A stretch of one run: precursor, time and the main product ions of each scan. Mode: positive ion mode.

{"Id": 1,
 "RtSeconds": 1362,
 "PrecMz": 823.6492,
 "peak_list": {"184.073": 100, "639.588": 27, "763.581": 23, "640.591": 16, "764.583": 15, "198.089": 8, "638.584": 5, "823.656": 4, "146.982": 3, "185.077": 3}}

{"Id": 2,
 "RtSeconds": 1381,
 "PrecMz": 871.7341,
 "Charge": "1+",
 "peak_list": {"688.534": 100, "184.072": 48, "825.609": 23, "752.586": 21, "104.106": 20, "124.008": 19, "243.300": 17, "116.859": 17, "381.774": 16, "220.244": 15}}

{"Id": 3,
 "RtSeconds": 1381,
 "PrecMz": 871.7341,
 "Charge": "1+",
 "peak_list": {"688.525": 100, "812.607": 90, "853.807": 34, "811.786": 27, "813.523": 17, "633.477": 14, "825.789": 7, "854.641": 6, "835.744": 6, "826.935": 6}}

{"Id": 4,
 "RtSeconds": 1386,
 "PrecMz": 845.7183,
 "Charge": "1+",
 "peak_list": {"827.682": 100, "183.990": 91, "662.455": 75, "607.401": 75, "809.685": 72, "827.028": 51, "816.400": 45, "810.718": 35, "836.152": 32, "460.365": 30}}

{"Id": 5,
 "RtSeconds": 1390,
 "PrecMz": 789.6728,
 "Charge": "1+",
 "peak_list": {"184.063": 100, "185.040": 27, "771.675": 24, "186.047": 8, "770.668": 2}}

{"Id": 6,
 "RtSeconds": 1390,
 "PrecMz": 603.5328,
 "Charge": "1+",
 "peak_list": {"265.234": 100, "603.528": 81, "339.286": 43, "529.511": 28, "247.232": 27, "321.283": 21, "135.102": 11, "149.155": 8, "547.520": 6, "511.485": 5}}

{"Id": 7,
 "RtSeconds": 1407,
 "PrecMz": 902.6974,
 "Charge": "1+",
 "peak_list": {"184.032": 100, "842.636": 52, "902.698": 38, "843.602": 25, "842.000": 10, "884.660": 8, "883.690": 8, "592.484": 7, "719.620": 5, "866.645": 4}}

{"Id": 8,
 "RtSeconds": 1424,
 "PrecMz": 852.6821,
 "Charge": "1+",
 "peak_list": {"184.029": 100, "852.678": 75, "793.594": 9, "792.588": 7, "794.578": 5, "566.438": 3, "184.976": 2, "669.604": 2}}

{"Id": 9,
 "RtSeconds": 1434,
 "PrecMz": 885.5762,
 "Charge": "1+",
 "peak_list": {"885.579": 100, "679.412": 11, "665.396": 9, "609.334": 4, "459.229": 4, "551.329": 3, "495.266": 3, "680.416": 3, "797.490": 3, "191.107": 2}}

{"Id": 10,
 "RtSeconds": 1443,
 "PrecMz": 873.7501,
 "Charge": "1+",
 "peak_list": {"837.756": 100, "855.775": 72, "635.420": 72, "690.430": 61, "838.776": 52, "855.108": 37, "814.665": 31, "856.681": 24, "839.745": 15, "634.430": 13}}

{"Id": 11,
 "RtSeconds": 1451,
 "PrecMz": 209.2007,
 "peak_list": {"149.030": 100, "191.004": 74, "166.986": 48, "182.190": 23, "139.132": 20, "153.167": 3, "167.923": 2}}

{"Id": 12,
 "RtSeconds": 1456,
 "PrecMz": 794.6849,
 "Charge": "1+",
 "peak_list": {"264.269": 100, "184.073": 59, "265.272": 41, "252.269": 11, "282.279": 10, "283.282": 5, "617.643": 5, "253.272": 5, "612.608": 3, "633.638": 2}}

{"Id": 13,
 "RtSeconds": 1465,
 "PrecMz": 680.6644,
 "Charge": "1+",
 "peak_list": {"662.646": 100, "312.292": 21, "294.280": 18, "368.387": 17, "632.078": 13, "150.015": 12, "422.400": 12, "280.299": 12, "600.229": 11, "372.190": 11}}

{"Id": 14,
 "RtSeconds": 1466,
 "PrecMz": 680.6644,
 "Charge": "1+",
 "peak_list": {"662.594": 100, "663.492": 32, "622.662": 17, "624.379": 10, "604.740": 7, "383.386": 7, "644.738": 6, "645.582": 6, "381.260": 5, "620.558": 4}}

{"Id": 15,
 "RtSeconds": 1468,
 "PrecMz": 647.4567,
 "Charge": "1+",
 "peak_list": {"647.458": 100, "441.292": 14, "347.177": 5, "442.295": 4, "591.396": 4, "385.230": 2, "403.240": 1, "592.400": 1, "189.164": 1, "147.117": 1}}

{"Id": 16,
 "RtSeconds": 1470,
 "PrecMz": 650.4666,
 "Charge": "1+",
 "peak_list": {"443.347": 100, "442.521": 82, "593.495": 59, "441.726": 39, "592.648": 15, "632.689": 8, "444.310": 6, "349.654": 5, "594.447": 5, "537.427": 4}}

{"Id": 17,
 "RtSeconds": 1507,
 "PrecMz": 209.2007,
 "peak_list": {"149.018": 100, "191.008": 89, "167.008": 53, "139.098": 29, "100.135": 8, "153.191": 5, "152.169": 1, "83.114": 1, "167.961": 1}}

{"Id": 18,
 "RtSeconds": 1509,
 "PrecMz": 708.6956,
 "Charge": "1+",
 "peak_list": {"650.570": 100, "632.603": 86, "690.730": 30, "691.489": 15, "663.312": 12, "411.335": 7, "549.499": 5, "651.865": 3, "582.262": 3, "673.661": 3}}

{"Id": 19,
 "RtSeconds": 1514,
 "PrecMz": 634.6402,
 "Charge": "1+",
 "peak_list": {"265.272": 100, "264.269": 99, "634.649": 49, "282.279": 23, "283.283": 23, "266.284": 21, "616.639": 18, "252.269": 13, "253.272": 13, "368.389": 13}}

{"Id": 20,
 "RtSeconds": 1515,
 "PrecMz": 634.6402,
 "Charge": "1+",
 "peak_list": {"615.650": 100, "616.605": 86, "264.305": 53, "265.252": 50, "266.262": 19, "603.657": 14, "368.405": 9, "604.640": 8, "282.263": 7, "283.277": 7}}

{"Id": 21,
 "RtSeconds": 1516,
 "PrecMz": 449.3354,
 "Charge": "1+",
 "peak_list": {"149.023": 100, "150.026": 87, "289.047": 58, "307.055": 46, "306.063": 46, "95.085": 39, "121.963": 36, "307.193": 35, "381.915": 34, "100.137": 34}}

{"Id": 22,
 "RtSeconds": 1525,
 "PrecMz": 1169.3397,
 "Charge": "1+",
 "peak_list": {"1152.796": 100, "130.091": 32, "402.799": 29, "305.038": 29, "975.367": 29, "332.928": 28, "801.481": 28, "436.985": 28, "661.892": 27, "810.823": 27}}

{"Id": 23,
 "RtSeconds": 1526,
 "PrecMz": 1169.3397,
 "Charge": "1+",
 "peak_list": {"1152.889": 100, "1151.914": 32, "1085.638": 13, "1111.654": 11, "1134.152": 9, "995.891": 9, "887.744": 9, "1100.347": 9, "1127.517": 9, "1110.496": 8}}

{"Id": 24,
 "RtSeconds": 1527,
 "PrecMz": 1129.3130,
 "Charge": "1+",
 "peak_list": {"727.475": 100, "1111.843": 45, "355.037": 34, "1112.787": 33, "428.988": 27, "280.974": 17, "431.067": 17, "430.111": 13, "503.203": 13, "357.076": 12}}

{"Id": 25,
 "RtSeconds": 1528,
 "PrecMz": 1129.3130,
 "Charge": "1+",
 "peak_list": {"1110.963": 100, "1112.036": 87, "355.115": 50, "429.095": 43, "430.151": 34, "356.106": 26, "727.565": 25, "281.100": 20, "341.075": 20, "1071.491": 17}}

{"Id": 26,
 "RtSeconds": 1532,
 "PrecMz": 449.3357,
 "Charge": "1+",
 "peak_list": {"291.122": 100, "290.184": 100, "141.138": 82, "142.104": 77, "289.238": 54, "431.427": 40, "309.276": 37, "143.158": 29, "308.201": 27, "393.198": 23}}

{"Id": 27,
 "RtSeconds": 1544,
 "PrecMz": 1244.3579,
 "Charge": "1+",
 "peak_list": {"1226.087": 100, "1227.083": 38, "1208.792": 14, "1111.818": 12, "1186.679": 8, "1193.891": 7, "1188.116": 5, "797.586": 5, "1183.912": 5, "751.957": 5}}

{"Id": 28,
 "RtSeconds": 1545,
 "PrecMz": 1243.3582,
 "peak_list": {"1225.057": 100, "1226.008": 63, "1224.235": 8, "1206.911": 8, "1209.320": 7, "1112.093": 5, "1207.962": 4, "922.849": 4, "1219.963": 4, "1105.797": 4}}

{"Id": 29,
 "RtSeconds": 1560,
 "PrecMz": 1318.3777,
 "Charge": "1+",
 "peak_list": {"1300.764": 100, "948.899": 95, "1270.912": 66, "1233.979": 56, "1033.218": 47, "1258.948": 47, "1282.887": 46, "1274.699": 44, "1259.982": 43, "1264.256": 40}}

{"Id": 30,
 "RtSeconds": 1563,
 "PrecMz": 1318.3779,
 "peak_list": {"1300.393": 100, "1282.105": 61, "1315.905": 51, "1254.870": 51, "1263.085": 50, "1210.392": 36, "835.888": 32, "922.645": 28, "871.724": 28, "1309.379": 28}}

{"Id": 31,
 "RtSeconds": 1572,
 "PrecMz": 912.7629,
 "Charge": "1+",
 "peak_list": {"601.546": 100, "895.731": 68, "603.514": 14, "877.774": 9, "613.510": 6, "615.526": 3, "599.596": 3, "277.188": 2, "602.273": 1, "729.596": 1}}

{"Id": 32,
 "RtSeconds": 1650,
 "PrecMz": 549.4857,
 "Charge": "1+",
 "peak_list": {"549.492": 100, "265.238": 33, "237.207": 32, "239.224": 18, "211.218": 15, "313.303": 13, "135.149": 10, "219.195": 9, "475.494": 8, "123.149": 8}}

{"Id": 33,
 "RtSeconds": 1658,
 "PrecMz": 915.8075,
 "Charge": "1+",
 "peak_list": {"593.617": 100, "897.834": 95, "898.788": 77, "592.559": 69, "594.515": 36, "591.566": 28, "627.663": 27, "615.646": 26, "618.667": 21, "896.826": 15}}

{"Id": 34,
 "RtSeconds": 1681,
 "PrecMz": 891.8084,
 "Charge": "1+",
 "peak_list": {"592.529": 100, "604.579": 54, "591.646": 45, "603.558": 34, "873.894": 22, "874.819": 19, "594.481": 17, "609.451": 13, "617.509": 11, "618.535": 11}}

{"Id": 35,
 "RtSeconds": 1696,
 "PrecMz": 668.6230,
 "peak_list": {"370.429": 100, "371.351": 73, "369.339": 54, "651.800": 7, "650.535": 6, "633.172": 2, "446.907": 2, "401.369": 2, "421.353": 1, "235.264": 1}}

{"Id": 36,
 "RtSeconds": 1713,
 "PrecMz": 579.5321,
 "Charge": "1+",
 "peak_list": {"579.538": 100, "239.204": 34, "267.257": 23, "265.275": 14, "266.271": 13, "137.136": 7, "123.104": 6, "240.217": 6, "151.151": 5, "249.238": 5}}

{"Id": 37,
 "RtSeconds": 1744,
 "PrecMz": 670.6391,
 "peak_list": {"303.192": 100, "653.613": 93, "371.400": 53, "652.543": 52, "369.359": 32, "283.256": 30, "311.370": 20, "625.561": 15, "555.630": 15, "547.806": 13}}

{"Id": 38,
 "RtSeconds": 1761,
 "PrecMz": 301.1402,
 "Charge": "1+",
 "peak_list": {"301.137": 100, "245.085": 11, "171.135": 2, "283.162": 1, "185.079": 1, "269.221": 1, "240.216": 1, "226.952": 1, "243.031": 1, "259.113": 1}}

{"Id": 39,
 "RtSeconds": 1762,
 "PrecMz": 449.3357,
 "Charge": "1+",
 "peak_list": {"449.341": 100, "141.119": 83, "290.083": 77, "291.115": 77, "431.422": 47, "85.117": 31, "99.128": 28, "308.181": 27, "288.843": 25, "393.113": 24}}

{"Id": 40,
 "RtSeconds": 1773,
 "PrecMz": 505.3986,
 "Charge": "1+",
 "peak_list": {"496.864": 100, "487.506": 63, "486.717": 31, "447.174": 23, "488.363": 21, "420.314": 17, "428.755": 15, "446.539": 14, "445.285": 14, "423.049": 14}}

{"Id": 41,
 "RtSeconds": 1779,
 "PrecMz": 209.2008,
 "peak_list": {"149.020": 100, "191.035": 79, "167.048": 46, "182.187": 30, "139.103": 22, "153.203": 3, "152.171": 2}}

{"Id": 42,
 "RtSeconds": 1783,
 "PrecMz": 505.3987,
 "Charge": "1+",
 "peak_list": {"496.689": 100, "487.347": 71, "447.190": 35, "419.768": 30, "445.185": 29, "488.398": 27, "447.951": 27, "497.464": 27, "463.301": 21, "252.950": 18}}

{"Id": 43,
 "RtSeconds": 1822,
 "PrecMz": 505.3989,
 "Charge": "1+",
 "peak_list": {"497.016": 100, "487.467": 47, "447.132": 39, "445.203": 20, "488.396": 17, "446.023": 13, "253.012": 10, "387.148": 10, "437.195": 9, "420.082": 9}}

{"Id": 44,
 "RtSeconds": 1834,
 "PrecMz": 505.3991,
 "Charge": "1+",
 "peak_list": {"496.948": 100, "487.308": 77, "447.308": 41, "488.289": 27, "445.054": 26, "329.372": 20, "389.097": 19, "387.047": 16, "429.147": 14, "446.100": 13}}

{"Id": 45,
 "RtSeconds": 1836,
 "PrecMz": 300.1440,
 "peak_list": {"245.150": 100, "281.329": 58, "281.952": 55, "240.245": 41, "212.174": 35, "170.190": 25, "178.088": 24, "282.803": 24, "214.849": 16}}

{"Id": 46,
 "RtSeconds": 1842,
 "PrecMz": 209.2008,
 "peak_list": {"149.044": 100, "191.029": 85, "167.034": 53, "139.115": 28, "182.180": 24, "166.122": 4}}

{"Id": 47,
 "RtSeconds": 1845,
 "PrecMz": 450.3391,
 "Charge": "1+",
 "peak_list": {"432.380": 100, "391.064": 65, "392.034": 33, "389.963": 29, "433.231": 26, "364.961": 24, "291.221": 21, "369.022": 20, "292.223": 19, "431.511": 19}}

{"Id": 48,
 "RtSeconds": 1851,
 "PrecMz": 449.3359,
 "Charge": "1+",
 "peak_list": {"449.333": 100, "291.208": 95, "290.133": 74, "141.062": 73, "142.181": 60, "309.135": 35, "289.184": 30, "431.306": 27, "308.189": 26, "389.036": 22}}

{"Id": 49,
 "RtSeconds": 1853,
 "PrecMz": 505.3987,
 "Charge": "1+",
 "peak_list": {"496.771": 100, "505.395": 91, "487.286": 80, "447.138": 62, "497.470": 36, "445.188": 33, "421.043": 26, "469.380": 26, "488.202": 23, "448.009": 20}}

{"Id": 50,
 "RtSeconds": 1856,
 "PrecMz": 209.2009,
 "peak_list": {"148.985": 100, "190.943": 96, "167.008": 59, "182.177": 28, "139.091": 27, "100.116": 7, "153.144": 3, "152.195": 3, "167.998": 1, "83.110": 1}}

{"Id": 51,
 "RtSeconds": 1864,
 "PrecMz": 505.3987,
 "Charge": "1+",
 "peak_list": {"496.906": 100, "446.995": 92, "487.415": 57, "444.949": 43, "497.534": 22, "253.011": 18, "488.304": 18, "420.094": 17, "387.193": 16, "268.956": 15}}

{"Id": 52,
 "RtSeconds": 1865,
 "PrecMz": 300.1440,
 "peak_list": {"245.221": 100, "178.064": 61, "282.172": 41, "241.267": 37, "283.205": 27, "242.025": 23, "78.106": 20, "243.244": 18, "133.107": 12, "193.017": 11}}

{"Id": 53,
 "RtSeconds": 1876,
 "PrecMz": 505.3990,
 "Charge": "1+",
 "peak_list": {"505.404": 100, "496.756": 91, "487.493": 70, "447.205": 52, "497.472": 46, "445.058": 36, "488.483": 33, "448.085": 25, "420.073": 24, "388.796": 23}}

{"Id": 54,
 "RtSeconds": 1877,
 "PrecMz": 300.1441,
 "peak_list": {"282.296": 100, "283.183": 76, "245.030": 42, "241.163": 24, "232.112": 18, "178.061": 14, "239.925": 12, "183.870": 11, "204.173": 7, "253.257": 7}}

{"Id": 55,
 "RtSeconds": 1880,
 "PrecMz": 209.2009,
 "peak_list": {"148.987": 100, "191.045": 73, "167.022": 51, "139.113": 28, "182.207": 20, "152.173": 3, "153.150": 3, "189.838": 2}}

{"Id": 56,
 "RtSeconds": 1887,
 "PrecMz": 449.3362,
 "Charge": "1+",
 "peak_list": {"291.130": 100, "141.081": 99, "290.144": 96, "142.100": 60, "289.079": 46, "431.147": 42, "85.055": 41, "389.089": 35, "393.102": 31, "309.128": 28}}

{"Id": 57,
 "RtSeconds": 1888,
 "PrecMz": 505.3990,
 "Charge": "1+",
 "peak_list": {"496.895": 100, "487.330": 54, "447.162": 54, "445.119": 40, "488.307": 35, "495.864": 24, "446.201": 21, "269.015": 21, "420.954": 21, "431.206": 19}}

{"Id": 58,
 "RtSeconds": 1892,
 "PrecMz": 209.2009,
 "peak_list": {"149.033": 100, "191.021": 80, "166.997": 47, "182.219": 30, "139.090": 25, "100.090": 7, "152.185": 2, "167.893": 2}}

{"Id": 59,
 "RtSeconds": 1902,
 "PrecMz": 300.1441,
 "peak_list": {"283.218": 100, "282.296": 92, "268.051": 28, "257.171": 25, "101.096": 18, "240.849": 16, "128.984": 16}}

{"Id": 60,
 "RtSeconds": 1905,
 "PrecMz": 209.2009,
 "peak_list": {"149.007": 100, "190.987": 90, "167.048": 47, "182.201": 26, "139.130": 19, "166.204": 3, "69.097": 1, "168.116": 1}}

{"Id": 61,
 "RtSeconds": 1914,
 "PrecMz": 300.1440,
 "peak_list": {"244.245": 100, "283.199": 60, "108.096": 40, "227.092": 40, "215.045": 39, "282.264": 30, "240.023": 30, "158.169": 27, "271.088": 19, "257.835": 18}}

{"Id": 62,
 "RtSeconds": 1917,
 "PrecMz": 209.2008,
 "peak_list": {"149.008": 100, "191.059": 83, "166.947": 55, "182.144": 24, "139.151": 23, "153.143": 4, "190.025": 2, "152.164": 2, "168.025": 2}}

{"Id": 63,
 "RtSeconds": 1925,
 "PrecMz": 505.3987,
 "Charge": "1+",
 "peak_list": {"496.951": 100, "487.375": 59, "445.198": 50, "447.173": 46, "486.652": 32, "420.870": 29, "447.927": 27, "422.943": 19, "420.083": 19, "446.112": 18}}

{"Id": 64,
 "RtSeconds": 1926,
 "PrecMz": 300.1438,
 "peak_list": {"282.186": 100, "242.250": 22, "240.149": 22, "245.100": 19, "111.039": 18, "255.127": 10, "238.156": 9, "88.022": 8, "189.043": 8, "257.916": 7}}

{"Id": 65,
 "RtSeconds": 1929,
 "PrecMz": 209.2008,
 "peak_list": {"149.043": 100, "191.012": 88, "167.010": 55, "182.202": 29, "139.137": 27, "100.116": 7, "192.195": 1, "83.119": 1}}

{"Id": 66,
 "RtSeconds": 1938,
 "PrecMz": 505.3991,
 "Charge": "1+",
 "peak_list": {"496.834": 100, "447.020": 85, "487.384": 69, "497.538": 53, "445.380": 43, "389.124": 26, "488.345": 23, "463.221": 19, "349.194": 18, "362.134": 17}}

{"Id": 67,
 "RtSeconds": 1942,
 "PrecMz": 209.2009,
 "peak_list": {"149.010": 100, "190.999": 79, "167.017": 50, "139.095": 28, "182.204": 27, "100.093": 6, "153.127": 3, "166.100": 3, "152.136": 3, "191.791": 2}}

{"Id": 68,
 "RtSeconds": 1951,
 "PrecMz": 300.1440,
 "peak_list": {"282.084": 100, "195.998": 30, "82.069": 18, "283.140": 16, "203.964": 16, "241.080": 15, "137.060": 14, "244.045": 13, "239.984": 13, "236.964": 11}}

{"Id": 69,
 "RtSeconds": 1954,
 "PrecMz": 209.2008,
 "peak_list": {"149.011": 100, "191.014": 85, "167.047": 46, "139.126": 27, "182.188": 25, "69.060": 2}}

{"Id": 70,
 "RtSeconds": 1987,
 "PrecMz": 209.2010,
 "peak_list": {"149.062": 100, "190.994": 93, "167.052": 56, "182.195": 33, "139.163": 28, "100.121": 7, "69.049": 2, "152.193": 2, "181.234": 1, "167.983": 1}}

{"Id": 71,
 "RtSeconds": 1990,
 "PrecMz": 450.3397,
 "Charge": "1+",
 "peak_list": {"391.248": 100, "392.107": 50, "389.924": 39, "433.222": 34, "432.316": 33, "141.087": 31, "291.248": 29, "369.034": 27, "142.141": 25, "364.958": 21}}

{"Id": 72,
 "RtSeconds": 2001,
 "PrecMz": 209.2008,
 "peak_list": {"148.984": 100, "191.021": 86, "166.974": 57, "139.102": 27, "68.980": 1, "189.225": 1, "168.134": 1}}

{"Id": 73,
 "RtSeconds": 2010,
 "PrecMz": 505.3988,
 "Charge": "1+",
 "peak_list": {"496.905": 100, "505.400": 81, "487.399": 78, "488.385": 52, "447.309": 32, "497.671": 32, "444.729": 30, "389.106": 23, "253.180": 19, "446.696": 18}}

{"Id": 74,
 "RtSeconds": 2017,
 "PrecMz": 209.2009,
 "peak_list": {"149.029": 100, "190.952": 84, "167.004": 49, "182.202": 24, "139.086": 23, "166.129": 2, "152.081": 2, "168.117": 1, "192.014": 1}}

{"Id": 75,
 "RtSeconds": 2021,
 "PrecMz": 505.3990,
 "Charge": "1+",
 "peak_list": {"497.084": 100, "487.315": 66, "447.141": 45, "445.300": 33, "447.833": 16, "419.937": 15, "469.446": 12, "393.088": 12, "420.935": 12, "389.219": 9}}

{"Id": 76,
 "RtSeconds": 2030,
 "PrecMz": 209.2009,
 "peak_list": {"149.032": 100, "191.015": 86, "167.057": 51, "139.120": 29, "153.127": 4, "69.012": 2, "168.022": 2}}

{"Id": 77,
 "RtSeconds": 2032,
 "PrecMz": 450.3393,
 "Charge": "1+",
 "peak_list": {"391.339": 100, "364.959": 44, "392.081": 35, "292.154": 33, "431.799": 29, "408.267": 28, "141.159": 27, "406.364": 26, "394.284": 23, "415.248": 23}}

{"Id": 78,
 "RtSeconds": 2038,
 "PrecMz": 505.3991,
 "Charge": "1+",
 "peak_list": {"497.011": 100, "487.469": 50, "447.016": 31, "445.766": 19, "419.895": 16, "448.120": 12, "444.991": 11, "386.983": 11, "420.807": 11, "329.303": 10}}

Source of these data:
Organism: Homo sapiens
Preparation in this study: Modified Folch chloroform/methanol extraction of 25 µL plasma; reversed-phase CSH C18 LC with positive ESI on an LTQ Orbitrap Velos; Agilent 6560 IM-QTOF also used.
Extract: modified Folch chloroform/methanol
Material: plasma
Method: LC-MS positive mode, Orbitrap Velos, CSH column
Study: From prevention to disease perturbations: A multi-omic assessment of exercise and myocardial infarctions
